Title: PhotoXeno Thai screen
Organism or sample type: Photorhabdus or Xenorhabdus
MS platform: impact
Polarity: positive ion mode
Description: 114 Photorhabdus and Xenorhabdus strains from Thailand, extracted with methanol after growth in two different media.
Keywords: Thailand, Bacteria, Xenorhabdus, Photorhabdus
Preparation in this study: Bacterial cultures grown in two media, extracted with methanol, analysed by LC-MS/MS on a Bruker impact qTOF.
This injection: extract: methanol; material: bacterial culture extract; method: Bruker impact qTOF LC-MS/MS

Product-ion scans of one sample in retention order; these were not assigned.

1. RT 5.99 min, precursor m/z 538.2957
质荷比       相对强度
102.0663  7
124.0801  5
133.0853  34
144.0770  5
146.0574  3
146.0920  3
155.0983  8
166.0906  4
177.1120  14
188.1024  5
199.1250  3
210.1156  4
221.1375  6
254.1423  3
527.3022  4
535.8199  3
536.2817  4
538.2967  100

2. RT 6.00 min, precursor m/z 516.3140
质荷比       相对强度
102.0654  25
124.0802  30
126.0546  13
131.0694  13
133.0851  100
134.0871  9
144.0644  21
146.0939  23
155.0983  34
177.1121  62
199.1249  22
221.1385  32
243.1501  9
265.1640  9
284.1850  11
302.1959  19
514.2709  10
514.7680  9

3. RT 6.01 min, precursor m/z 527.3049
质荷比       相对强度
102.0656  15
124.0800  24
133.0854  100
144.0761  46
166.0904  47
177.1124  47
188.1040  35
210.1154  22
221.1370  29
232.1278  18
254.1438  14
373.0182  18
379.2495  9
481.2614  10
488.9255  9
503.2667  11
508.5822  10
525.2944  10

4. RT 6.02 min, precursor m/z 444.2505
质荷比       相对强度
133.0852  23
159.0748  28
159.0916  28
185.1644  30
205.0935  19
213.1590  44
305.2179  25
308.1590  20
326.2433  100
398.2523  97
421.2612  19
421.7557  23
422.2530  43
422.7572  33
423.2611  32
441.2968  83
442.2980  42
442.3503  42

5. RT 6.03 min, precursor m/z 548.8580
质荷比       相对强度
102.0659  6
122.0636  7
133.0853  100
134.0879  8
144.0762  54
155.0988  12
166.0900  63
177.1119  39
178.1163  6
188.1032  49
210.1156  29
221.1401  15
232.1289  22
254.1423  13
276.1546  7
285.1210  7
545.2867  8
548.8613  9

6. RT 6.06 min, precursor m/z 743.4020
质荷比       相对强度
95.0476   2
111.0433  2
131.0696  2
133.0850  31
134.0882  2
137.0589  2
155.0695  2
175.0966  3
177.1123  11
221.1383  3
283.1748  2
375.2018  2
732.4116  4
732.9136  3
740.3947  3
740.9225  4
741.4270  4
743.4031  100

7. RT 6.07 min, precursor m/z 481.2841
质荷比       相对强度
113.0586  7
131.0690  6
133.0853  100
134.0876  6
135.0713  5
151.0965  6
155.0698  7
155.0979  5
175.0959  5
177.1121  47
195.1226  8
221.1378  10
239.1500  10
283.1754  11
327.2028  7
371.2293  8
415.2533  6
481.2820  7

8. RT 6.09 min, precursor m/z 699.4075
质荷比       相对强度
95.0493   8
131.0717  7
133.0853  100
175.0959  10
177.1114  43
195.1236  8
239.1463  8
281.0796  12
283.1734  8
287.1475  7
327.1999  9
375.2038  7
415.2487  9
418.1967  9
421.2743  6
459.2754  10
622.1966  8
623.1984  12

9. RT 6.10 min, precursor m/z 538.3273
质荷比       相对强度
133.0851  100
155.0708  10
155.0984  10
166.0926  9
175.0956  8
177.1121  48
221.1382  10
327.2029  8
374.1596  13
392.1697  9
393.2109  9
437.2359  10
481.2636  12
517.9421  9
523.2621  11
525.1891  11
525.2891  9
536.2773  8

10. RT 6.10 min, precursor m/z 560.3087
质荷比       相对强度
102.0663  25
117.0895  4
124.0800  27
131.0697  5
133.0852  100
134.0890  4
146.0931  15
155.0985  26
168.1067  4
177.1118  53
199.1255  24
221.1383  28
243.1520  11
265.1644  10
404.2540  4
421.2736  20
421.7744  10
560.3080  9

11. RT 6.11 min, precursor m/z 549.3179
质荷比       相对强度
133.0854  20
166.0905  4
177.1125  10
305.1583  4
393.2072  5
404.2528  16
404.7546  5
406.2690  32
406.7709  14
407.2716  4
437.2389  4
481.2632  8
525.2896  7
545.2855  6
545.6227  13
545.9543  5
547.2928  100
547.6271  91

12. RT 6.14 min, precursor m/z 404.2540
质荷比       相对强度
112.0859  2
159.0913  4
188.0707  7
205.0978  3
255.1740  2
281.6896  2
289.2026  2
302.7003  2
311.2136  20
311.7147  7
312.2143  2
313.2301  3
313.7305  2
334.2236  2
374.7285  2
383.2416  1
395.7415  2
404.2535  100

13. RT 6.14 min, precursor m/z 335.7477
质荷比       相对强度
101.1058  4
129.1013  32
130.0856  34
147.1122  80
148.1151  6
171.1493  100
172.1522  11
185.1646  71
186.1681  8
199.1441  37
200.1475  4
213.1596  51
214.1629  7
242.1866  9
260.1970  77
261.2011  10
312.2284  12
313.2325  3

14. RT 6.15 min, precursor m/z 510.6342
质荷比       相对强度
99.0433   5
113.0586  5
131.0699  5
133.0852  100
134.0888  6
155.0699  5
155.0978  4
175.0964  5
177.1119  41
195.1231  6
221.1390  10
239.1487  8
283.1750  8
287.1492  4
327.2021  8
371.2273  7
415.2524  7
459.2799  4

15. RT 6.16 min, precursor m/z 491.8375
质荷比       相对强度
133.0856  23
143.1170  5
147.1128  6
171.1133  5
177.1122  9
185.1287  44
213.1589  8
256.2020  9
257.1615  6
258.1449  7
270.1815  6
275.1725  12
284.1970  16
355.2700  6
383.2654  9
388.2550  18
487.3239  9
491.8369  100

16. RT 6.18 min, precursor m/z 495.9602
质荷比       相对强度
131.0684  5
133.0852  61
134.0880  6
147.1113  5
177.1119  26
185.1273  21
221.1371  9
284.1976  11
285.2001  5
327.2029  7
355.2683  6
383.2661  9
388.2542  10
459.2796  8
491.8374  61
492.3384  100
492.8413  36
493.3424  20

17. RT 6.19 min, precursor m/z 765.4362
质荷比       相对强度
113.0590  5
131.0694  8
133.0852  100
134.0881  8
155.0687  7
175.0958  10
177.1118  49
221.1381  12
239.1475  11
243.1238  5
265.1661  4
283.1772  8
287.1503  7
327.2000  8
331.1757  4
371.2286  7
415.2532  7
459.2800  6

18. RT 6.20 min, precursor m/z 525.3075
质荷比       相对强度
113.0587  5
131.0699  6
133.0853  100
134.0885  6
155.0702  5
155.0985  6
175.0965  6
177.1121  39
178.1156  5
195.1227  6
221.1384  11
239.1492  7
283.1749  7
327.2018  7
371.2280  6
415.2533  6
459.2799  6
525.3090  15

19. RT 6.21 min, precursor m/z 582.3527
质荷比       相对强度
117.0901  9
124.0792  8
133.0855  100
144.0759  10
146.0927  7
155.0980  11
177.1118  46
199.1267  10
210.1164  10
221.1383  16
243.1517  7
349.1832  12
404.2508  9
481.2674  7
525.2883  13
569.3151  10
579.9590  8
580.2995  14

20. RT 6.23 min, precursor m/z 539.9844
质荷比       相对强度
113.0583  5
131.0698  6
133.0854  100
134.0886  7
151.0963  4
155.0702  4
155.0981  6
175.0966  5
177.1125  40
195.1230  5
221.1387  10
239.1493  7
283.1747  6
327.2016  7
371.2268  5
415.2541  5
459.2812  4
539.9854  17

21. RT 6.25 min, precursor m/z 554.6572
质荷比       相对强度
113.0587  6
131.0699  7
133.0853  100
134.0886  5
137.0594  4
155.0698  5
155.0984  7
175.0962  6
177.1121  38
195.1220  4
221.1382  12
239.1489  4
283.1755  7
327.2014  6
371.2275  4
415.2542  6
459.2803  5
554.6561  11

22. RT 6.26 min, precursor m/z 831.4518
质荷比       相对强度
131.0696  5
133.0852  58
134.0886  4
155.0694  3
175.0963  4
177.1123  20
221.1382  6
239.1484  3
243.1208  3
327.2016  3
422.2534  5
426.2462  4
481.2623  3
613.3429  3
820.4653  3
828.9730  7
829.4739  4
831.4545  100

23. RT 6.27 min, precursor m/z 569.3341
质荷比       相对强度
111.0429  5
131.0688  8
133.0853  100
134.0893  7
155.0989  5
175.0972  5
177.1119  41
221.1387  11
239.1494  5
243.1222  6
265.1642  5
285.0761  5
287.1470  5
326.2446  8
327.2003  5
371.2289  6
426.2487  7
459.2792  6

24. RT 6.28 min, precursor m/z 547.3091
质荷比       相对强度
111.0431  7
133.0854  100
177.1124  44
221.1376  8
239.1494  8
305.1566  8
331.1750  9
349.1837  7
393.2087  9
422.2543  21
422.7564  13
426.2474  19
426.7505  9
437.2352  10
481.2626  10
525.2917  12
545.2891  9
545.6197  8

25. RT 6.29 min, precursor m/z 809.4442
质荷比       相对强度
113.0602  8
131.0697  6
133.0851  100
135.1043  6
155.0696  8
175.0956  6
177.1123  36
199.0987  5
221.1392  10
265.1647  5
279.1352  12
283.1756  15
327.2011  6
371.2258  9
379.2494  5
422.2565  8
489.2724  7
809.4401  36

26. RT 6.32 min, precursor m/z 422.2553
质荷比       相对强度
127.1477  7
149.0225  39
150.0268  7
159.0919  11
188.0711  10
205.0976  7
215.1064  8
232.1331  24
250.1438  32
305.2138  22
311.2142  8
329.2146  8
398.2533  88
398.7554  40
399.2566  13
404.2531  25
407.1806  10
422.2552  100

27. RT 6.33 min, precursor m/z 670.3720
质荷比       相对强度
102.0660  15
117.0894  4
124.0799  20
131.0697  5
133.0853  76
144.0754  6
146.0928  9
155.0984  18
166.0900  9
175.0959  4
177.1124  41
188.1025  4
199.1254  10
221.1383  14
243.1533  8
265.1654  7
667.8947  5
670.3747  100

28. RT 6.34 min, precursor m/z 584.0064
质荷比       相对强度
95.0476   5
113.0583  6
131.0694  7
133.0852  100
134.0886  5
137.0591  4
155.0987  4
175.0963  7
177.1119  39
195.1227  4
199.1258  4
221.1390  11
239.1494  7
283.1750  6
327.2002  6
371.2278  4
415.2551  5
584.0076  12

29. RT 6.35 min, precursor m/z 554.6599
质荷比       相对强度
124.0799  6
131.0691  6
133.0854  100
155.0988  9
175.0981  6
177.1118  38
221.1368  15
239.1503  13
327.2035  8
331.1773  8
371.2263  11
415.2552  7
425.1918  9
459.2778  10
537.2085  7
538.2215  6
551.8265  10
554.6672  6

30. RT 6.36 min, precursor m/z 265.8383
质荷比       相对强度
105.0311  25
105.0700  10
113.9631  11
129.0690  15
130.0651  12
134.9551  10
157.0637  12
159.0928  14
168.0778  11
170.0585  13
188.9857  10
207.0834  12
224.0815  20
225.0903  100
225.1137  12
226.0941  12
226.1650  11
265.8362  12

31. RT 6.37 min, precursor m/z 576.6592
质荷比       相对强度
131.0676  7
133.0853  100
144.0739  9
177.1126  41
188.1045  14
201.1102  10
221.1381  13
239.1497  10
243.1252  8
265.1654  10
320.1871  10
371.2269  11
375.1985  8
437.2325  8
456.1665  10
481.2590  10
525.2888  8
569.3152  13

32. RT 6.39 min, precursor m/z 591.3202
质荷比       相对强度
102.0672  8
122.0811  14
133.0854  100
144.0757  12
177.1129  47
178.1170  11
221.1388  8
331.1748  10
349.1829  14
371.2282  12
393.2113  8
437.2372  11
466.2181  10
481.2576  12
525.2869  9
569.3126  13
589.3116  10
591.3221  47

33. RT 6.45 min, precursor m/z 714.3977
质荷比       相对强度
102.0663  14
124.0799  12
133.0592  7
133.0849  100
134.0887  7
155.0980  25
168.1065  8
177.1123  44
199.1263  17
221.1391  28
243.1524  8
265.1649  7
286.1652  9
303.1916  27
413.2778  54
413.7788  26
414.2795  8
714.3986  23

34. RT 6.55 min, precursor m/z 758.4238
质荷比       相对强度
113.0592  7
124.0790  27
131.0686  12
133.0847  100
134.0881  8
146.0933  10
155.0981  24
177.1126  48
199.1239  9
221.1381  35
243.1511  16
265.1634  11
283.1756  8
449.1899  12
467.2041  7
489.1854  34
755.9530  9
758.4253  41

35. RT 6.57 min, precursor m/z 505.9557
质荷比       相对强度
102.0658  37
117.0892  11
124.0798  39
131.0692  6
133.0856  100
146.0935  18
155.0986  37
168.1065  9
175.0965  5
177.1121  65
178.1136  6
188.1033  5
199.1253  35
221.1380  32
243.1511  14
265.1640  9
309.1899  5
379.7504  4

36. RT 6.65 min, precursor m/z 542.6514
质荷比       相对强度
102.0655  35
103.0377  11
124.0797  39
133.0849  100
144.0775  33
146.0923  34
155.0982  27
166.0886  24
168.1063  23
177.1125  64
188.1016  27
199.1255  31
210.1154  22
221.1395  38
232.1299  14
243.1448  10
287.1682  16
539.2617  17

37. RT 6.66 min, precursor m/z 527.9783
质荷比       相对强度
102.0652  32
103.0383  28
123.0594  25
124.0801  39
133.0875  72
144.0756  26
168.1057  29
177.1109  73
188.1027  26
210.1173  30
221.1378  44
321.1425  25
379.2459  39
383.2253  25
508.2073  100
509.2026  35
526.2454  22
526.3072  22

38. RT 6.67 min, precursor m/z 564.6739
质荷比       相对强度
102.0664  33
117.0901  6
124.0799  40
131.0701  5
133.0850  100
134.0883  6
144.0770  7
146.0930  22
155.0983  41
166.0904  6
168.1068  10
177.1122  77
188.1030  5
199.1253  26
221.1386  38
243.1514  23
265.1649  18
309.1905  7

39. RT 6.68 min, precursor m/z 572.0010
质荷比       相对强度
102.0664  25
124.0796  29
133.0852  100
144.0762  45
146.0933  15
155.0985  27
166.0901  41
177.1119  57
188.1026  40
199.1255  22
210.1166  25
221.1387  34
232.1297  21
243.1500  16
254.1429  16
265.1649  12
276.1547  12
569.1013  12

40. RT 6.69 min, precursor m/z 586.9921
质荷比       相对强度
102.0665  20
124.0795  19
133.0854  84
144.0765  35
146.0928  12
155.0985  15
166.0900  40
177.1122  46
188.1035  32
199.1249  13
210.1162  22
221.1382  16
232.1297  18
243.1505  10
254.1431  10
585.0040  14
585.3411  12
586.9926  100

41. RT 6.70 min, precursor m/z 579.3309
质荷比       相对强度
102.0663  31
117.0899  6
124.0798  39
133.0851  100
134.0891  6
144.0762  9
146.0932  21
155.0983  40
166.0898  9
168.1067  11
175.0967  7
177.1122  77
188.1031  7
199.1255  29
221.1385  37
232.1288  7
243.1517  23
265.1643  16

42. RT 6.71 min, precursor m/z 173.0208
质荷比       相对强度
95.0056   20
98.9613   8
98.9818   45
113.9577  8
115.0525  61
116.0025  10
116.0617  16
117.0690  23
126.0230  12
126.0462  9
127.0533  10
128.0619  100
129.0683  39
131.0075  13
135.0555  9
141.0491  9
141.0704  10
155.0578  19

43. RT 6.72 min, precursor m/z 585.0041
质荷比       相对强度
102.0664  28
117.0901  11
124.0795  26
133.0856  100
144.0762  44
146.0934  21
155.0991  33
166.0897  44
177.1121  65
188.1035  49
199.1254  27
210.1157  26
221.1388  36
232.1297  28
243.1492  12
254.1434  18
265.1647  10
276.1552  14

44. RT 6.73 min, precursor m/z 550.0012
质荷比       相对强度
102.0658  45
124.0801  27
133.0852  54
155.0978  18
177.1127  33
221.1397  22
233.1198  17
250.1458  24
372.1425  14
390.1564  24
408.1686  28
489.1921  23
490.1925  14
499.1712  32
507.1977  27
516.1986  18
534.2067  100
535.2100  30

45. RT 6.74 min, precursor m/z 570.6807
质荷比       相对强度
102.0660  24
124.0792  37
133.0853  100
144.0760  38
145.0718  12
146.0950  27
155.0986  18
166.0899  14
167.0862  15
168.1072  16
177.1119  58
188.1040  24
199.1244  25
221.1365  29
243.1488  12
254.1435  13
265.1651  13
569.0987  19

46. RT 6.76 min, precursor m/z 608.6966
质荷比       相对强度
102.0661  24
124.0798  30
133.0852  100
134.0883  6
144.0760  11
146.0932  19
155.0983  33
166.0899  9
168.1069  9
177.1120  65
188.1027  9
199.1254  30
210.1157  9
221.1386  34
232.1302  6
243.1510  17
265.1646  18
309.1903  7

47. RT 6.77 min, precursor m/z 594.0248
质荷比       相对强度
102.0660  27
117.0905  7
124.0795  33
131.0695  7
133.0852  100
134.0897  7
146.0934  25
155.0987  46
168.1070  11
175.0968  6
177.1125  85
190.1198  7
199.1254  31
221.1384  47
243.1515  24
265.1649  25
309.1913  8
326.1576  17

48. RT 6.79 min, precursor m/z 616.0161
质荷比       相对强度
102.0659  25
117.0898  11
124.0802  25
133.0851  100
144.0761  45
146.0929  21
155.0983  24
166.0899  45
177.1119  58
188.1036  37
199.1246  27
210.1159  22
221.1384  24
232.1292  23
243.1505  13
254.1425  13
265.1641  13
616.0106  37

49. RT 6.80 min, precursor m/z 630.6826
质荷比       相对强度
102.0665  17
124.0792  19
133.0851  87
144.0762  38
146.0924  17
155.0980  16
166.0900  44
177.1119  49
188.1034  32
199.1246  15
210.1168  24
221.1383  28
232.1295  23
254.1422  14
326.1572  75
327.1607  15
629.0346  13
630.6862  100

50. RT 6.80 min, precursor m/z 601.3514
质荷比       相对强度
102.0657  47
103.0383  16
117.0904  25
124.0799  41
133.0854  100
144.0754  27
146.0932  20
155.0979  21
161.1171  12
166.0893  24
168.1073  15
177.1118  87
188.1034  27
199.1257  30
221.1397  24
232.1301  21
304.1761  36
309.1908  13

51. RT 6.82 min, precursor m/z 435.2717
质荷比       相对强度
104.0504  14
119.0850  17
133.0849  12
134.0954  13
143.1187  12
154.0975  11
155.0849  27
183.0811  72
184.0618  18
270.1813  12
287.6962  19
320.2369  23
344.2362  28
413.2769  100
413.7768  42
414.2813  13
429.2643  14
432.1529  14

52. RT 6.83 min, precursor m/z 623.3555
质荷比       相对强度
102.0662  30
117.0898  9
124.0798  34
133.0852  100
134.0898  6
146.0932  26
155.0986  41
166.0890  7
168.1079  11
177.1118  79
178.1149  6
190.1207  8
199.1253  30
221.1386  46
243.1517  24
265.1648  21
309.1897  7
353.2172  6

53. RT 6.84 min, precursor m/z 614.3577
质荷比       相对强度
102.0671  19
117.0890  15
124.0801  47
133.0857  100
144.0771  15
146.0933  24
155.0981  21
166.0901  26
167.0866  15
168.1068  18
177.1122  68
188.1028  19
199.1246  26
210.1166  19
221.1382  42
232.1302  23
243.1520  18
614.3614  15

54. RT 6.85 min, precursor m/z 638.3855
质荷比       相对强度
102.0662  27
117.0902  10
124.0798  26
131.0688  7
133.0851  100
144.0762  7
146.0929  17
155.0986  34
166.0900  8
168.1068  10
177.1123  65
190.1198  8
199.1255  32
221.1386  38
243.1514  23
265.1646  24
287.1772  7
309.1902  9

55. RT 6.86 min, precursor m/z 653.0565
质荷比       相对强度
102.0662  26
117.0899  9
124.0798  38
131.0693  8
133.0852  100
144.0769  8
146.0933  25
155.0986  38
166.0898  10
168.1070  10
177.1120  77
188.1028  8
199.1256  32
210.1162  8
221.1385  42
243.1517  23
265.1646  18
309.1904  9

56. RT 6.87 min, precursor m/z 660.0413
质荷比       相对强度
102.0660  17
124.0800  30
133.0853  100
144.0764  40
146.0931  17
155.0992  16
166.0903  40
168.1072  13
177.1121  58
188.1033  44
199.1257  21
210.1164  28
221.1385  30
232.1301  23
243.1501  16
254.1426  14
265.1647  13
660.0379  53

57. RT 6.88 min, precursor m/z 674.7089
质荷比       相对强度
102.0662  15
124.0802  21
133.0851  100
144.0764  45
146.0927  16
155.0994  19
166.0899  39
177.1124  54
188.1027  39
199.1250  15
210.1165  25
221.1379  26
232.1290  28
243.1507  11
254.1424  19
265.1656  13
673.0587  15
674.7109  97

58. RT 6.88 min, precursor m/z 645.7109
质荷比       相对强度
102.0659  28
124.0790  16
133.0849  100
146.0940  12
155.0984  19
166.0899  25
177.1124  83
188.1028  19
199.1262  24
210.1174  21
219.1223  10
221.1388  23
243.1499  16
254.1407  11
265.1655  14
309.1903  12
449.1927  33
643.3555  14

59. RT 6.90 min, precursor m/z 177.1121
质荷比       相对强度
101.0035  100
102.0084  16
105.0691  18
105.0782  21
115.0532  54
116.0603  17
116.0762  17
117.0685  21
120.0669  18
128.0618  30
129.0693  34
134.0855  25
136.0211  17
138.9982  33
145.0624  17
155.0603  16
166.0303  17
174.9833  16

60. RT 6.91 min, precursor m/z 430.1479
质荷比       相对强度
97.0258   7
130.0636  11
132.0786  10
141.1004  10
159.0913  48
170.0595  43
187.0864  10
200.1436  9
227.1255  8
251.1476  10
272.1252  42
272.1742  14
273.1315  10
273.1781  8
328.1168  13
330.1287  16
413.2748  8
430.1482  100

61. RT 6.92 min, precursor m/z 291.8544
质荷比       相对强度
95.0602   33
105.0665  30
112.0858  37
119.0836  37
123.0068  24
130.0626  31
130.0993  49
160.0410  36
179.0855  27
187.1403  35
188.0374  73
188.0707  63
191.0578  25
211.1452  100
213.1457  31
261.0651  65
290.1800  24
291.8559  42

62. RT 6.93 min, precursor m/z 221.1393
质荷比       相对强度
95.0590   31
100.0214  22
105.0691  42
106.0658  22
115.0519  23
120.0800  59
121.0737  38
128.0599  22
134.9558  100
141.0675  87
144.0557  22
150.1159  24
153.0717  22
158.0698  22
167.0785  31
175.1134  27
191.0850  71
192.0922  36

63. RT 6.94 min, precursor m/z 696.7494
质荷比       相对强度
102.0664  27
117.0904  11
124.0799  34
131.0691  7
133.0853  100
144.0763  11
146.0927  26
155.0983  33
166.0900  10
168.1073  11
175.0964  9
177.1123  66
188.1030  9
199.1259  34
221.1385  33
243.1516  28
265.1645  18
309.1905  10

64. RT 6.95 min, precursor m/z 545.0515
质荷比       相对强度
102.0664  29
124.0798  32
133.0854  100
144.0762  51
146.0930  23
155.0984  18
166.0901  48
168.1069  14
177.1121  49
188.1030  40
199.1249  14
210.1166  25
221.1180  15
221.1388  22
232.1291  27
254.1431  21
279.8198  11
545.0521  96

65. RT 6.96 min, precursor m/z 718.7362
质荷比       相对强度
102.0664  15
124.0807  17
133.0855  100
144.0764  43
146.0929  20
155.0993  13
166.0900  47
177.1119  50
188.1031  51
199.1254  17
210.1166  26
221.1387  26
232.1286  19
243.1497  12
254.1421  17
265.1649  10
717.0826  14
718.7385  93

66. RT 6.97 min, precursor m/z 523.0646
质荷比       相对强度
102.0662  49
124.0799  46
131.0691  6
133.0853  100
144.0763  5
146.0931  33
155.0982  39
166.0903  6
168.1069  13
175.0954  4
177.1121  59
188.1025  4
190.1198  8
199.1256  27
221.1385  28
243.1513  11
265.1649  15
309.1908  6

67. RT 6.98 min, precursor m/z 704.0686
质荷比       相对强度
124.0800  23
133.0852  100
144.0758  46
146.0925  18
155.0982  33
166.0894  46
168.1077  13
177.1129  71
188.1041  23
199.1250  23
210.1143  18
221.1387  33
232.1305  24
243.1505  16
265.1656  15
276.1543  14
287.1288  24
704.0657  22

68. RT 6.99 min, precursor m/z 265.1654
质荷比       相对强度
97.0990   6
103.0530  8
115.0537  27
123.0443  7
129.0708  7
147.0435  39
155.0841  6
178.0777  29
179.0847  31
189.0907  5
197.0969  17
207.0807  51
208.0834  8
210.0678  10
223.0764  12
224.0839  70
225.0910  100
226.0948  15

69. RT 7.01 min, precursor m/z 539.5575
质荷比       相对强度
102.0664  39
124.0798  47
133.0851  100
144.0758  19
146.0929  27
155.0985  31
166.0899  20
168.1064  17
177.1122  63
188.1036  24
190.1196  11
199.1254  23
210.1165  12
221.1377  28
232.1280  7
243.1508  9
254.1428  7
265.1647  7

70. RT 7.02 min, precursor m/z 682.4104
质荷比       相对强度
117.0909  33
124.0787  37
133.0858  100
144.0757  39
146.0943  29
177.1119  65
188.1035  24
199.1240  33
221.1390  62
232.1289  35
243.1485  27
266.1716  26
317.2080  43
326.2426  82
339.1876  42
406.1061  31
439.3267  25
440.3343  24

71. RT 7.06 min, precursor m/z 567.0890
质荷比       相对强度
102.0663  40
117.0896  6
124.0797  49
131.0695  6
133.0852  100
134.0888  5
146.0930  31
155.0983  44
166.0898  8
168.1069  17
177.1124  75
188.1023  7
190.1196  7
199.1252  28
221.1387  34
243.1514  15
265.1648  15
309.1904  7

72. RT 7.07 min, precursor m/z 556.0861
质荷比       相对强度
102.0664  42
111.0716  8
117.0905  7
124.0798  40
133.0852  100
144.0751  8
146.0937  27
155.0988  36
166.0891  12
168.1057  16
177.1118  51
178.1156  7
188.1035  10
190.1191  7
199.1253  23
221.1395  35
243.1516  15
265.1653  14

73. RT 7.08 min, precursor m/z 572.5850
质荷比       相对强度
102.0662  44
124.0796  45
133.0853  100
144.0772  20
146.0935  37
155.0984  35
166.0908  28
168.1068  17
177.1123  78
188.1035  17
190.1191  8
199.1250  25
210.1165  12
221.1386  39
232.1298  8
243.1507  17
254.1425  10
265.1654  19

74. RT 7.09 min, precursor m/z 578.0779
质荷比       相对强度
102.0662  45
117.0900  8
124.0798  46
131.0696  6
133.0852  100
134.0887  7
144.0769  6
146.0933  38
155.0990  39
166.0892  9
168.1068  18
177.1121  69
188.1028  7
190.1206  7
199.1253  31
221.1385  41
243.1523  16
265.1649  17
